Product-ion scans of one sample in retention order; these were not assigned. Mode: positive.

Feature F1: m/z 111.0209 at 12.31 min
peak_list = [(111.0184,9),(109.0179,28),(106.0134,38),(100.9437,7),(100.0120,30),(99.0124,13),(98.0091,23),(97.0107,100),(89.0044,12),(87.0071,11)]

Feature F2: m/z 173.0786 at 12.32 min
peak_list = [(173.0784,100),(130.0607,32)]

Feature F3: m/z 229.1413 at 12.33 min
peak_list = [(229.1408,100),(212.2342,3),(212.1067,1),(211.1246,7),(188.9841,3),(186.9808,7),(172.0887,2),(170.2001,4),(168.9936,3),(163.9655,2),(159.9473,3),(151.0491,2),(149.0673,3),(146.9588,4),(144.0350,2),(134.0758,2),(129.9692,4),(120.9760,2)]

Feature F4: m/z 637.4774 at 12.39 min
peak_list = [(637.4785,100),(635.5328,21),(635.4163,10),(635.1726,15),(634.4988,11),(634.1605,10),(633.7054,7),(633.4417,6),(510.5636,6),(478.3298,6),(375.1231,7),(361.2539,7),(311.2923,7),(295.0766,9),(270.9880,8),(252.2786,11),(177.9226,6),(133.0966,7)]

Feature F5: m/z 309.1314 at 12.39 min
peak_list = [(309.1312,100),(307.1854,7),(306.9225,8),(274.0467,4),(268.2946,6),(251.0838,3),(249.1660,6),(248.9996,7),(241.9843,9),(232.0802,10),(231.1689,4),(228.0804,7),(219.0940,6),(191.1214,5),(165.1256,5),(134.9636,5),(110.0627,9),(80.0575,10)]

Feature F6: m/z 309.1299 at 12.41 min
peak_list = [(309.1342,100),(307.2265,10),(274.0988,23),(265.1483,8),(250.0875,8),(247.1559,8),(224.1385,9),(210.0820,10),(191.1066,9),(181.0373,9),(173.0961,11),(172.0367,7),(150.0963,7),(141.0695,9),(101.0695,9),(96.0794,9),(81.0728,12),(76.0186,11)]

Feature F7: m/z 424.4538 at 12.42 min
peak_list = [(424.4528,100),(422.4182,2),(422.3750,2),(422.2965,2),(411.2943,3),(390.2473,2),(383.1831,2),(361.2260,2),(340.7591,2),(296.2924,2),(284.3049,3),(265.2889,2),(241.1801,2),(228.2340,3),(225.0546,2),(200.1963,2),(114.0901,2),(96.0981,2)]

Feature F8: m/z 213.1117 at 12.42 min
peak_list = [(213.1141,100),(207.9499,5),(188.9294,7),(161.0944,5),(145.0420,9)]

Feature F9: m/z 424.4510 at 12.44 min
peak_list = [(424.4548,100),(422.1700,2),(384.1412,3),(380.7672,2),(361.8221,3),(358.1943,2),(353.2411,2),(340.3729,2),(305.1971,2),(301.0600,2),(266.1078,3),(242.2828,2),(229.2311,4),(203.0079,3),(172.1711,11),(162.1184,3),(131.0029,2),(90.9756,3)]

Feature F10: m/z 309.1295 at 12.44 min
peak_list = [(309.1291,100),(307.2301,5),(307.1437,7),(307.1221,7),(285.0068,4),(269.1719,5),(267.1597,7),(264.0981,6),(264.0753,6),(263.1231,10),(256.0538,6),(224.1054,6),(208.0851,5),(197.0416,8),(188.0848,8),(168.0315,8),(167.0365,7),(101.0717,6)]

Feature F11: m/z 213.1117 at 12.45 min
peak_list = [(213.1120,100),(203.0089,15),(194.1161,6),(185.1017,9),(173.0885,10),(130.0885,9)]

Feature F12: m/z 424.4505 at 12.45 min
peak_list = [(424.4503,100),(422.2386,2),(422.1158,3),(396.2311,3),(367.9987,2),(366.8855,3),(354.0252,2),(349.2499,2),(322.1458,2),(284.3018,3),(237.1120,3),(215.7988,2),(201.2066,5),(200.9647,3),(200.2061,5),(194.1548,3),(188.0303,3),(172.1712,6)]

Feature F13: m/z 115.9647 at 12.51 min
peak_list = [(115.9661,100),(102.9402,48),(77.9491,80),(74.9371,38)]

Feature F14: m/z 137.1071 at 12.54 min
peak_list = [(137.1091,100),(120.0405,8),(119.9690,11),(78.9302,6)]

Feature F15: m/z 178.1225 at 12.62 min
peak_list = [(178.1214,100),(160.0799,14),(151.9877,8),(151.1195,20),(137.1000,11)]

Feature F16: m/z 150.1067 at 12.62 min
peak_list = [(150.1041,100),(134.0399,10),(133.9906,9),(132.1069,14),(122.0840,9),(85.0778,17),(80.9526,23)]

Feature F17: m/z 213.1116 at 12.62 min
peak_list = [(213.1129,100),(197.1086,8),(195.0936,9),(180.0542,8),(175.0746,10),(174.1161,5),(171.1043,7),(170.0768,10),(130.0894,7),(114.0962,10),(97.0999,10)]

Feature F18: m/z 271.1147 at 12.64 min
peak_list = [(271.1163,100),(256.2689,13),(247.0487,13),(239.0193,14),(230.8965,12),(230.1373,8),(229.1423,10),(213.0928,9),(212.2441,12),(204.0954,8),(203.8983,8),(203.1076,13),(195.0657,9),(189.0795,9),(181.0836,10),(141.0287,13),(136.9124,14),(131.0635,11)]

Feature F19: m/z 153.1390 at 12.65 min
peak_list = [(153.1405,100),(151.1110,2),(150.9103,2),(132.0969,4),(113.1110,3),(111.0222,4),(88.0059,4)]

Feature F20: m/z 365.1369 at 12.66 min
peak_list = [(363.2153,100),(363.1729,48),(349.2846,50),(342.1690,93),(322.9702,52),(280.1419,45),(256.2214,45),(240.1278,77),(238.1057,45),(228.9520,65),(227.1143,85),(217.0829,65),(172.1008,98),(79.0194,67)]

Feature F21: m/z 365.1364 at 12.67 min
peak_list = [(365.1377,100),(363.2982,4),(363.1744,4),(363.1432,4),(318.2646,3),(298.1523,3),(278.0537,4),(253.9779,5),(228.0419,4),(226.9537,13),(225.0736,3),(219.0236,5),(195.0854,6)]

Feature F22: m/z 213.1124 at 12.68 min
peak_list = [(213.1119,100),(167.0418,8),(145.0422,14),(144.9844,9),(136.0891,12),(130.0831,9),(111.0409,12)]

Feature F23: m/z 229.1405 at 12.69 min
peak_list = [(229.1435,100),(227.2410,3),(214.0454,3),(212.1195,2),(189.1147,3),(186.9786,5),(181.9731,10),(175.9711,3),(173.1016,3),(168.9659,2),(167.0646,3),(163.9643,11),(145.9576,2),(119.9784,6)]

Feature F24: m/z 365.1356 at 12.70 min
peak_list = [(365.1394,100),(363.2134,5),(363.1837,5),(361.9706,8),(317.1988,7),(306.1271,11),(299.8813,4),(244.0714,8),(227.9523,8),(227.0582,10),(223.0937,8),(221.1134,5),(207.1056,8)]

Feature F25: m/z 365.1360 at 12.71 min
peak_list = [(365.1361,100),(363.2790,4),(363.2394,4),(363.1870,11),(363.0312,4),(354.9303,6),(351.4152,5),(347.1723,3),(303.0614,4),(301.2498,3),(293.0338,5),(245.0159,7),(203.0247,4),(196.0533,5),(175.1405,4),(145.8673,8),(137.1357,5),(86.0580,4)]

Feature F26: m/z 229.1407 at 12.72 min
peak_list = [(229.1402,100),(212.2345,2),(212.0804,3),(211.0994,2),(190.0955,3),(189.1116,3),(188.9074,2),(182.9793,2),(181.9734,6),(163.9637,12),(154.0568,3),(149.0925,3),(145.9549,7),(142.9924,2),(142.9734,2),(133.9727,3),(129.0691,3),(121.9747,2)]

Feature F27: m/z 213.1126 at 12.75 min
peak_list = [(213.1122,100),(174.9836,6),(173.0976,13),(172.0659,7),(146.0479,9),(145.0405,8),(136.0958,11),(131.0850,14),(130.0880,40)]

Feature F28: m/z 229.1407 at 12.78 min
peak_list = [(229.1417,100),(186.9813,11),(181.9734,3),(168.0672,2),(163.9603,3),(155.0459,2),(148.0854,3),(147.8278,3),(146.9562,2),(146.0792,2),(145.9537,4),(142.9857,2),(132.0868,2),(124.0885,3),(121.9746,2),(116.9527,3),(107.0616,2),(90.9768,3)]

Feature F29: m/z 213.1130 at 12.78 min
peak_list = [(213.1120,100),(174.1029,7),(174.0784,6),(170.1906,4),(145.0504,14),(141.1324,8),(130.0871,11)]

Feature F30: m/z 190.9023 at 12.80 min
peak_list = [(164.0857,58),(151.0926,58),(150.0751,74),(149.9262,90),(148.9537,87),(148.0911,94),(146.9879,81),(132.0819,77),(129.9694,45),(125.0696,35),(123.9757,81),(123.0787,68),(90.9772,87),(87.9763,100)]

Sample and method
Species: Mus musculus
Mass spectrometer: maXis
Data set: CalTech murine model autism study
Tags: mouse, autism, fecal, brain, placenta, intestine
